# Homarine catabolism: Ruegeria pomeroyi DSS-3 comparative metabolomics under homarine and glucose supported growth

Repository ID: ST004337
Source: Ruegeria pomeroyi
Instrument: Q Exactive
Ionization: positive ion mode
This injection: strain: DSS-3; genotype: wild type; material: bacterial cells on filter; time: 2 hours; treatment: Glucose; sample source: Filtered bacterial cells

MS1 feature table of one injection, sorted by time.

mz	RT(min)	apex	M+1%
226.760	24.05	2.2e4	-
223.954	24.05	1.9e4	-
77.039	24.07	3.2e4	-
97.065	24.07	2.2e4	-
178.903	24.07	2.2e4	-
176.025	24.07	2.0e4	-
84.081	24.07	1.7e4	-
155.994	24.07	1.7e4	-
154.086	24.07	1.6e4	-
104.049	24.07	1.6e4	-
195.065	24.08	4.1e4	-
185.023	24.08	3.4e4	-
94.546	24.08	3.0e4	-
392.287	24.08	2.8e4	-
157.086	24.08	2.2e4	-
159.076	24.08	2.1e4	-
204.124	24.08	2.1e4	-
215.019	24.08	2.0e4	-
222.112	24.08	1.8e4	-
139.098	24.10	1.5e5	-
211.952	24.10	2.5e4	-
168.113	24.10	2.4e4	-
217.950	24.10	2.3e4	-
172.116	24.10	2.0e4	-
81.071	24.10	1.7e4	-
238.035	24.12	3.2e4	-
150.091	24.12	1.8e4	-
114.956	24.12	1.6e4	-
88.040	24.13	2.8e4	-
218.895	24.13	2.1e4	-
143.101	24.13	1.7e4	-
136.045	24.13	1.7e4	-
300.966	24.13	1.6e4	-
157.979	24.15	3.1e4	-
137.071	24.15	2.4e4	-
139.050	24.15	2.3e4	-
201.039	24.15	2.3e4	-
172.097	24.15	2.0e4	-
278.995	24.15	1.9e4	-
152.036	24.15	1.7e4	-
